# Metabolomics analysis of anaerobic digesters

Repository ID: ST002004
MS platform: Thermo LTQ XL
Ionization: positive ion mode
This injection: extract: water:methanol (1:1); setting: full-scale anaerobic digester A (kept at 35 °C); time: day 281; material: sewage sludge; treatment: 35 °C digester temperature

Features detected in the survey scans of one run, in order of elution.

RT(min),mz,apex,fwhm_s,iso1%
4.86,206.024,8.3e3,47,-
4.87,274.279,3.7e4,19,-
4.87,105.042,1.7e4,8,-
4.89,88.075,2.5e5,4,-
4.89,146.980,9.1e4,27,-
4.89,113.071,1.1e4,6,-
4.90,112.050,2.9e5,7,-
4.90,114.091,1.6e4,50,-
4.90,251.069,1.2e4,34,-
4.92,88.075,2.8e5,5,-
4.92,404.249,9.4e3,14,-
4.93,286.120,1.8e4,18,-
4.93,512.415,7.8e3,31,-
4.95,181.027,1.3e4,16,-
4.95,166.072,7.4e3,58,-
4.98,59.060,3.5e5,4,-
4.98,386.238,1.6e4,32,-
4.98,526.431,9.4e3,23,-
4.98,394.352,9.3e3,24,-
4.99,274.267,4.2e4,7,-
4.99,80.993,1.1e4,11,-
5.03,60.044,3.5e5,13,-
5.03,164.110,2.7e5,11,-
5.03,432.280,3.8e4,27,-
5.03,482.405,1.3e4,57,-
5.04,59.060,3.4e5,5,-
5.04,144.982,3.2e5,37,-
5.04,453.209,7.7e3,23,-
5.06,152.959,1.6e4,7,-
5.07,161.092,8.1e3,41,-
5.07,344.228,7.6e3,8,-
5.09,152.056,1.6e5,7,-
5.09,124.087,8.8e3,5,-
5.12,96.921,1.8e4,10,-
5.13,114.091,9.2e3,6,-
5.13,325.072,8.7e3,10,-
5.13,210.079,7.7e3,30,-
5.15,225.054,2.1e4,27,-
5.15,105.042,1.8e4,29,-
5.15,112.896,1.5e4,24,-
5.16,274.295,9.8e3,8,-
5.18,152.056,3.4e5,5,-
5.18,288.117,1.5e4,10,-
5.18,415.325,9.2e3,29,-
5.18,634.451,7.4e3,16,-
5.19,60.044,3.5e5,10,-
5.19,83.060,3.7e4,48,-
5.19,274.285,2.0e4,5,30
5.19,274.209,1.1e4,30,-
5.19,372.347,1.0e4,29,-
5.19,389.062,9.7e3,49,-
5.19,114.892,8.4e3,13,-
5.19,570.457,8.0e3,11,-
5.21,274.267,6.5e4,27,24
5.21,274.281,4.7e4,30,13
5.21,79.988,1.5e4,12,-
5.22,88.075,1.9e5,4,-
5.22,286.120,1.8e4,23,-
5.22,476.308,1.5e4,9,-
5.22,275.283,1.2e4,16,-
5.24,164.110,3.6e5,13,-
5.24,60.044,2.9e5,10,-
5.24,274.260,2.2e4,15,-
5.25,146.980,1.2e5,52,-
5.25,274.251,1.1e4,11,-
5.27,111.066,3.4e4,44,-
5.27,104.992,1.5e4,9,-
5.27,274.295,1.0e4,13,-
5.28,513.203,1.8e4,38,-
5.28,235.913,1.2e4,29,-
5.28,325.072,1.2e4,16,-
5.31,229.101,3.4e4,33,-
5.31,274.289,2.4e4,15,-
5.31,339.141,1.6e4,35,-
5.31,103.955,1.3e4,29,-
5.31,275.270,1.2e4,16,-
5.31,274.142,9.9e3,46,-
5.33,112.895,2.3e4,35,-
5.33,274.406,1.1e4,39,-
5.33,274.339,9.7e3,27,-
5.33,276.277,9.4e3,22,-
5.34,288.110,6.0e4,184,-
5.36,105.042,1.9e4,19,-
5.36,268.099,1.3e4,11,-
5.37,276.281,4.3e4,40,-
5.37,430.265,1.3e4,28,-
5.37,326.067,1.1e4,25,-
5.39,181.028,1.6e4,19,-
5.40,113.054,2.0e4,27,-
5.40,182.949,1.8e4,12,-
5.42,286.107,1.6e4,21,-
5.44,274.283,2.7e4,9,-
5.44,177.032,2.3e4,67,-
5.44,274.296,9.8e3,22,-
5.44,184.928,9.5e3,34,-
5.44,394.353,7.6e3,17,-
5.45,274.289,1.9e4,7,-
5.47,60.044,3.5e5,10,-
5.47,233.915,1.5e4,11,-
5.47,274.298,8.1e3,9,-
